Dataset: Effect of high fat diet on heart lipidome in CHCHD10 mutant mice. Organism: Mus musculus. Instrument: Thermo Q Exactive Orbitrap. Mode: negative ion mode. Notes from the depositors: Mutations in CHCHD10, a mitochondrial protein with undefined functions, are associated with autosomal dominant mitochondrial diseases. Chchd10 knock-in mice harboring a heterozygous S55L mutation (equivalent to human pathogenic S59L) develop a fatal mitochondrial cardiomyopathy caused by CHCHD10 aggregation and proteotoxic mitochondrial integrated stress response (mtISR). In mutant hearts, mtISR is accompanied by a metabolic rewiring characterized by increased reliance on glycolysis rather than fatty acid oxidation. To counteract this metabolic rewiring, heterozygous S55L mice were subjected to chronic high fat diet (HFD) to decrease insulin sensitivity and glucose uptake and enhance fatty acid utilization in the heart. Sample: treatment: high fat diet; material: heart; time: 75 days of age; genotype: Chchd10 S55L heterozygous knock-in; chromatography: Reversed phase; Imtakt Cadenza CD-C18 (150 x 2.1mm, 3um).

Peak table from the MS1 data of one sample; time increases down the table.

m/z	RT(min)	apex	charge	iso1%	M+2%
910.5524	20.59	5.6e4	-	-	-
1001.5435	20.59	4.7e4	-	-	-
906.5402	20.59	4.4e4	-	-	-
872.5794	20.61	3.2e5	1	51	19
662.5737	20.61	2.4e5	1	37	14
707.5497	20.61	1.2e5	1	57	-
826.5602	20.61	7.2e4	1	56	-
652.5468	20.61	6.2e4	-	-	-
1007.7007	20.61	5.7e4	-	-	-
742.5740	20.61	4.7e4	-	-	-
822.6047	20.63	4.9e5	1	54	14
590.5499	20.63	1.6e5	1	43	-
695.5474	20.63	1.1e5	1	67	-
1058.6988	20.63	4.9e4	-	-	-
949.7341	20.63	4.5e4	-	-	-
990.7106	20.65	4.6e5	1	61	24
928.6268	20.65	3.3e5	1	59	24
770.5329	20.65	1.9e5	1	53	-
936.6694	20.65	1.2e5	1	62	-
787.5247	20.65	6.9e4	-	-	-
1400.8652	20.65	6.4e4	1	49	-
996.6180	20.65	6.3e4	-	-	-
945.6169	20.65	6.2e4	-	-	-
765.5398	20.65	5.1e4	-	-	-
1010.6410	20.67	1.2e5	1	50	-
733.5626	20.67	1.0e5	1	52	-
1061.6405	20.67	8.6e4	1	60	-
1451.8584	20.67	7.1e4	1	81	-
777.6382	20.67	6.1e4	-	-	-
1370.1336	20.67	5.8e4	1	77	62
1373.8448	20.67	5.8e4	-	-	-
789.6214	20.67	4.3e4	-	-	-
872.6837	20.69	5.4e5	1	56	-
993.6505	20.69	4.2e5	1	63	17
705.5796	20.69	3.6e5	1	42	12
877.6292	20.69	2.4e5	1	65	-
941.6358	20.69	2.2e5	-	-	-
841.5714	20.69	1.8e5	-	-	-
678.5607	20.69	1.2e5	-	-	-
824.5977	20.69	8.5e4	-	-	-
1558.1531	20.69	8.1e4	1	87	-
971.6546	20.69	7.7e4	1	83	-
692.3412	20.69	7.7e4	1	49	-
1557.2320	20.69	6.6e4	-	-	-
1337.8654	20.69	6.6e4	1	88	-
959.6418	20.69	6.4e4	-	-	-
970.5994	20.69	5.9e4	-	-	-
481.3326	20.69	5.7e4	-	-	-
858.5206	20.69	5.6e4	-	-	-
901.7009	20.69	5.3e4	-	-	-
802.6395	20.69	5.0e4	-	-	-
796.5479	20.70	5.8e5	1	49	-
1591.2517	20.70	4.8e5	1	94	68
942.6513	20.70	4.5e5	1	57	16
1541.2377	20.70	3.5e5	1	99	46
851.6136	20.70	2.5e5	1	41	-
889.6713	20.70	1.4e5	1	39	-
909.6441	20.70	1.4e5	-	-	-
1002.5987	20.70	1.4e5	1	58	-
214.4216	20.70	1.3e5	-	-	-
998.7535	20.70	1.3e5	1	65	-
1508.1444	20.70	1.2e5	1	75	49
845.6474	20.70	9.5e4	-	-	-
790.5967	20.70	9.4e4	1	46	-
862.5364	20.70	9.2e4	-	-	-
1005.6075	20.70	7.9e4	-	-	-
1009.6239	20.70	7.9e4	-	-	-
932.6253	20.70	7.2e4	-	-	-
214.6724	20.70	6.5e4	-	-	-
1166.7777	20.70	5.9e4	-	-	-
1569.2024	20.70	5.8e4	-	-	-
902.6102	20.72	3.0e5	1	44	-
987.6352	20.72	2.0e5	1	56	-
819.6619	20.72	9.4e4	-	-	-
1192.7749	20.72	6.3e4	-	-	-
721.5622	20.72	5.4e4	-	-	-
964.7100	20.72	5.1e4	-	-	-
857.0284	20.72	5.0e4	-	-	-
1055.6221	20.72	4.5e4	-	-	-
910.6549	20.74	2.6e5	-	-	-
870.6219	20.74	1.6e5	1	58	23
947.7194	20.74	6.8e4	-	-	-
1044.6090	20.74	5.6e4	-	-	-
863.6897	20.76	2.8e5	1	53	-
784.5858	20.76	8.0e4	1	58	-
864.6540	20.76	7.7e4	-	-	-
838.6362	20.76	7.1e4	-	-	-
1565.2362	20.78	2.7e5	1	91	68
1515.2219	20.78	2.3e5	1	100	79
1164.7542	20.78	9.8e4	-	-	-
712.5659	20.78	7.4e4	-	-	-
820.6652	20.78	5.9e4	-	-	-
814.6419	20.80	4.0e5	1	44	16
976.5853	20.80	1.6e5	1	67	29
249.9782	20.80	1.4e5	-	-	-
750.5817	20.80	9.6e4	1	51	-
1531.2188	20.80	6.7e4	-	-	-
632.9394	20.80	6.4e4	-	-	-
980.5946	20.80	6.2e4	1	89	-
1480.9582	20.80	4.4e4	-	-	-
916.6371	20.82	5.8e5	-	-	-
704.5617	20.82	4.0e5	1	32	-
915.6260	20.82	3.2e5	-	-	-
961.6187	20.82	2.1e5	1	59	-
883.6293	20.82	2.0e5	-	-	-
912.6696	20.82	1.9e5	1	68	-
207.9176	20.82	1.7e5	-	-	-
972.7410	20.82	1.6e5	1	72	29
883.6917	20.82	1.4e5	1	53	-
946.6431	20.82	9.1e4	-	-	-
208.1684	20.82	8.0e4	-	-	-
735.5794	20.82	6.5e4	-	-	-
709.5631	20.82	6.5e4	-	-	-
892.6188	20.82	6.2e4	-	-	-
895.7012	20.82	6.1e4	-	-	-
714.5791	20.82	4.5e4	-	-	-
723.5789	20.84	1.0e5	1	58	-
945.6412	20.84	8.8e4	-	-	-
832.2921	20.84	8.5e4	1	54	-
832.7696	20.84	8.2e4	-	-	-
651.9502	20.84	5.7e4	-	-	-
885.6359	20.84	5.3e4	-	-	-
676.5571	20.84	4.8e4	-	-	-
1097.8300	20.84	4.6e4	-	-	-
889.6187	20.86	2.7e5	1	52	42
1568.2557	20.86	1.6e5	1	58	-
851.6579	20.86	1.1e5	-	-	-
894.6215	20.86	1.0e5	1	68	-
1018.5948	20.86	7.7e4	1	76	-
979.5922	20.86	7.1e4	-	-	-
761.5924	20.86	6.0e4	-	-	-
816.5899	20.86	5.0e4	-	-	-
1111.8471	20.86	4.9e4	-	-	-
1040.7284	20.86	4.6e4	-	-	-
967.6351	20.88	5.6e5	1	48	-
1215.7829	20.88	3.0e5	1	65	37
840.6561	20.88	1.2e5	1	50	-
870.6648	20.88	8.1e4	1	69	-
798.5605	20.88	7.6e4	1	62	-
1029.6043	20.88	5.6e4	1	74	-
772.5508	20.88	4.9e4	-	-	-
1544.2493	20.88	4.8e4	-	-	-
807.6107	20.90	4.4e5	1	26	-
782.5998	20.90	4.1e5	-	-	-
1163.7503	20.90	1.3e5	-	-	-
849.5886	20.90	1.2e5	-	-	-
906.6092	20.90	1.0e5	-	-	-
983.6123	20.90	8.4e4	-	-	-
843.5920	20.90	5.6e4	-	-	-
932.6179	20.90	5.1e4	-	-	-
1044.5726	20.90	4.4e4	-	-	-
612.5579	20.92	4.6e5	1	51	11
917.6402	20.92	3.1e5	1	29	-
933.6291	20.92	1.3e5	1	48	-
749.5949	20.92	1.1e5	-	-	-
1035.6233	20.92	1.1e5	1	61	-
890.5507	20.92	9.2e4	1	44	-
1052.6134	20.92	8.0e4	1	55	-
680.5452	20.92	7.3e4	-	-	-
957.6054	20.92	7.1e4	1	51	-
1000.6065	20.92	4.5e4	-	-	-
886.6545	20.94	5.7e5	1	55	18
822.5653	20.94	3.9e5	1	55	-
629.5482	20.94	3.6e5	1	38	-
984.6251	20.94	2.1e5	1	47	-
792.5928	20.94	1.2e5	1	45	-
817.5722	20.94	7.8e4	-	-	-
954.6435	20.94	6.1e4	-	-	-
1001.6141	20.94	6.1e4	1	55	-
839.5558	20.96	1.7e5	1	53	-
974.5956	20.96	4.7e4	-	-	-
903.6476	20.96	4.7e4	1	53	-
845.6579	20.98	1.0e5	-	-	-
959.6460	20.98	4.5e4	-	-	-
769.6238	21.00	2.6e5	1	43	-
1061.6395	21.00	4.9e4	1	64	-
1211.7490	21.02	1.2e5	1	81	-
867.5919	21.02	7.2e4	-	-	-
1031.7331	21.02	7.0e4	-	-	-
750.5979	21.02	5.3e4	-	-	-
1479.9558	21.02	4.6e4	-	-	-
798.6032	21.04	3.9e5	1	53	-
614.5289	21.04	2.9e5	1	42	31
848.6176	21.04	1.3e5	-	-	-
907.6949	21.04	1.2e5	1	81	-
908.5627	21.04	1.1e5	-	-	-
775.6092	21.04	9.3e4	1	65	-
866.5916	21.04	7.4e4	-	-	-
692.5447	21.04	7.2e4	1	55	-
922.6918	21.04	4.6e4	-	-	-
824.5772	21.06	1.3e5	1	57	-
725.6065	21.06	8.7e4	1	48	-
835.5830	21.06	8.5e4	1	46	-
708.6159	21.06	8.0e4	1	58	-
976.5492	21.06	4.3e4	-	-	-
840.5757	21.08	4.0e5	1	50	18
872.5800	21.08	1.6e5	1	70	-
693.5794	21.08	1.2e5	1	46	-
726.5815	21.08	9.4e4	1	46	-
826.6079	21.08	6.7e4	1	63	-
925.5522	21.08	4.7e4	-	-	-
814.5592	21.09	3.0e5	1	66	20
656.5846	21.09	2.8e5	1	41	10
673.5743	21.09	2.7e5	1	39	-
743.6083	21.09	2.3e5	1	39	-
857.5674	21.09	1.9e5	1	44	-
1463.9600	21.09	1.8e5	1	84	-
831.5501	21.09	1.8e5	1	40	14
676.5894	21.09	1.4e5	1	55	-
646.5557	21.09	9.5e4	1	54	-
889.5691	21.09	9.3e4	-	-	-
882.5469	21.09	9.1e4	1	50	-
944.6667	21.09	8.4e4	-	-	-
809.5696	21.09	8.0e4	1	71	-
909.5657	21.09	7.1e4	-	-	-
995.6652	21.09	6.0e4	1	44	-
1032.7373	21.09	5.6e4	-	-	-
950.5351	21.09	5.6e4	-	-	-
899.5357	21.09	5.6e4	1	63	-
940.5678	21.09	4.7e4	-	-	-
1021.7162	21.09	4.5e4	-	-	-
822.6034	21.11	5.1e5	1	49	-
723.5361	21.11	4.0e5	1	56	15
1004.7271	21.11	1.6e5	1	68	27
928.6816	21.11	1.4e5	1	25	-
563.5509	21.11	1.1e5	-	-	-
653.5845	21.11	9.9e4	1	39	-
830.5422	21.11	6.2e4	-	-	-
750.6367	21.11	5.9e4	-	-	-
901.7143	21.11	4.9e4	-	-	-
889.7439	21.11	4.5e4	-	-	-
1180.7943	21.13	2.1e5	1	68	28
896.6770	21.13	5.9e4	1	54	-
667.5638	21.15	5.4e5	1	52	12
640.5448	21.15	1.8e5	-	-	-
865.5706	21.15	1.1e5	-	-	-
718.5628	21.15	6.3e4	-	-	-
890.5904	21.15	6.2e4	-	-	-
916.5687	21.15	4.9e4	1	60	-
871.6937	21.17	4.4e5	1	62	20
844.6463	21.17	3.7e5	-	-	-
922.6602	21.17	2.2e5	1	57	30
742.5767	21.17	1.2e5	1	43	-
792.5930	21.17	1.1e5	1	45	-
939.6816	21.17	7.9e4	1	46	-
925.7348	21.17	5.5e4	-	-	-
990.6478	21.17	5.1e4	-	-	-
889.6852	21.17	4.6e4	-	-	-
716.5609	21.17	4.5e4	1	47	-
951.7512	21.19	1.5e5	1	55	25
824.6158	21.19	1.2e5	1	39	-
823.6461	21.19	6.0e4	-	-	-
613.5611	21.19	5.9e4	-	-	-
901.6636	21.21	1.9e5	1	49	-
850.6642	21.21	1.9e5	1	58	14
918.6545	21.21	6.3e4	1	63	-
852.6190	21.21	4.5e4	-	-	-
877.7057	21.23	4.5e5	1	55	16
945.6936	21.23	7.6e4	1	57	-
964.6353	21.23	6.7e4	1	79	-
896.6445	21.25	5.2e5	1	71	30
856.6243	21.25	1.7e5	1	61	-
949.7368	21.25	1.4e5	1	64	-
886.6161	21.25	5.9e4	1	47	-
894.6965	21.25	5.8e4	1	45	-
675.6670	21.25	4.8e4	1	54	-
728.5967	21.25	4.4e4	-	-	-
785.6494	21.27	4.2e5	1	38	10
947.6451	21.27	1.9e5	1	38	-
782.6535	21.27	1.2e5	1	50	-
975.6350	21.27	1.0e5	1	64	-
920.6267	21.27	9.9e4	1	61	33
1066.6278	21.27	8.0e4	1	54	-
1043.6240	21.27	6.5e4	1	53	-
1032.6196	21.27	5.0e4	1	86	-
981.6523	21.29	5.2e5	1	49	16
930.6539	21.29	5.1e5	1	56	16
903.6358	21.29	2.2e5	1	49	43
998.6420	21.29	2.0e5	1	49	16
1049.6400	21.29	1.2e5	1	70	27
986.7558	21.29	9.4e4	1	69	-
971.6226	21.29	7.9e4	1	49	45
997.6273	21.29	7.7e4	-	-	-
990.6034	21.29	7.5e4	1	84	-
1015.6305	21.29	6.1e4	1	75	-
211.4218	21.29	5.9e4	-	-	-
988.6119	21.29	5.2e4	1	45	-
959.6587	21.29	5.1e4	1	83	-
929.6370	21.31	1.4e5	-	-	-
1165.7672	21.31	1.1e5	-	-	-
700.6110	21.31	5.9e4	1	46	-
1055.7373	21.31	5.1e4	1	51	-
800.6126	21.31	4.6e4	-	-	-
966.7268	21.33	1.5e5	1	56	-
717.6008	21.33	1.1e5	1	47	-
922.6979	21.33	9.5e4	1	43	-
968.7406	21.33	8.2e4	1	85	42
716.5968	21.33	5.7e4	-	-	-
794.6098	21.33	4.3e4	-	-	-
893.6679	21.35	2.3e5	1	61	23
265.1482	21.35	1.5e5	-	-	-
783.6120	21.35	1.3e5	1	25	-
992.7435	21.35	9.6e4	-	-	-
706.5281	21.35	8.2e4	1	39	-
679.5086	21.35	7.7e4	-	-	-
964.7096	21.35	6.5e4	1	93	-
726.6284	21.35	6.4e4	1	67	-
994.7579	21.35	6.4e4	1	57	-
768.5933	21.35	5.7e4	1	41	-
940.7151	21.35	4.9e4	1	73	-
570.9025	21.35	4.7e4	-	-	-
990.7273	21.35	4.7e4	-	-	-
771.3977	21.35	4.6e4	-	-	-
874.5963	21.37	2.4e5	1	53	-
769.3533	21.37	6.9e4	-	-	-
942.5848	21.37	6.7e4	1	63	-
1166.7721	21.37	6.5e4	-	-	-
683.5304	21.37	5.2e4	-	-	-
810.6200	21.37	4.7e4	1	63	-
898.5910	21.37	4.5e4	-	-	-
820.6469	21.39	5.4e5	1	49	13
633.8860	21.39	1.2e5	-	-	-
977.7670	21.39	1.1e5	1	61	-
975.7519	21.39	1.1e5	1	73	-
891.5869	21.39	9.4e4	1	64	-
271.0550	21.39	7.7e4	-	-	-
888.6321	21.39	5.9e4	-	-	-
682.5308	21.39	5.5e4	-	-	-
604.8903	21.39	5.4e4	-	-	-
962.6912	21.39	4.5e4	1	66	-
709.5648	21.39	4.5e4	-	-	-
780.3739	21.41	1.0e5	1	44	94
896.6810	21.41	1.0e5	1	52	-
636.8796	21.41	8.3e4	-	-	-
627.5326	21.41	7.6e4	-	-	-
601.8962	21.41	7.6e4	-	-	-
713.6064	21.41	7.2e4	-	-	-
754.3580	21.41	6.9e4	-	-	-
756.3552	21.41	6.8e4	1	45	42
600.8970	21.41	5.8e4	-	-	-
993.7448	21.41	5.8e4	-	-	-
735.5805	21.43	5.9e4	1	56	-
410.1622	21.45	5.6e4	-	-	-
687.5899	21.45	4.8e4	1	64	-
396.1463	21.47	5.8e4	-	-	-
1139.7528	21.49	5.6e4	1	50	-
856.6065	21.49	5.4e4	-	-	-
1191.7830	21.51	2.5e5	1	74	29
876.6127	21.51	9.5e4	1	56	-
786.6029	21.51	7.8e4	1	41	-
893.6028	21.51	7.1e4	-	-	-
757.6249	21.51	6.3e4	-	-	-
727.4615	21.51	5.1e4	1	47	-
904.7441	21.51	5.1e4	1	61	-
1035.7340	21.51	4.6e4	1	71	-
706.5609	21.53	4.4e5	1	43	12
592.5664	21.53	3.3e5	1	44	13
1018.7424	21.53	3.2e5	1	64	20
752.5514	21.53	1.8e5	1	58	-
644.5962	21.53	1.4e5	1	51	-
717.4326	21.53	1.4e5	1	46	69
737.4906	21.53	9.3e4	-	-	-
596.5632	21.53	8.2e4	-	-	-
753.4089	21.53	7.3e4	1	46	100
836.6165	21.53	7.2e4	-	-	-
779.6526	21.53	7.0e4	1	57	-
771.4618	21.53	5.9e4	-	-	-
1213.7661	21.53	5.7e4	1	69	-
1086.7288	21.53	5.5e4	1	57	-
847.5774	21.53	4.6e4	-	-	-
918.7609	21.53	4.5e4	1	72	-
1466.9736	21.57	2.0e5	1	31	-
769.4650	21.57	4.8e4	-	-	-
824.5805	21.59	2.4e5	1	48	-
1033.7477	21.59	2.0e5	1	71	-
622.5783	21.59	1.4e5	1	55	-
841.5707	21.59	1.3e5	1	52	-
830.6725	21.59	1.1e5	-	-	-
905.6602	21.59	6.0e4	1	56	-
879.6450	21.59	6.0e4	1	37	-
956.6595	21.59	4.7e4	1	64	-
819.5883	21.59	4.4e4	-	-	-
888.6707	21.61	4.2e5	1	52	17
885.7075	21.61	3.5e5	1	57	22
618.5813	21.61	1.7e5	1	48	-
798.5642	21.61	1.6e5	1	73	-
815.5536	21.61	1.3e5	1	43	-
791.6386	21.61	6.7e4	1	63	-
814.5497	21.61	5.8e4	-	-	-
953.6970	21.61	5.7e4	-	-	-
743.4482	21.61	5.7e4	-	-	-
902.6961	21.61	5.1e4	1	59	-
744.4511	21.61	4.6e4	-	-	-
745.4470	21.61	4.5e4	-	-	-
938.6867	21.63	1.9e5	1	52	29
848.6953	21.63	1.7e5	-	-	-
864.6669	21.63	1.4e5	1	50	25
1217.7985	21.63	8.4e4	1	84	28
942.6854	21.63	6.6e4	-	-	-
720.3715	21.63	5.3e4	-	-	-
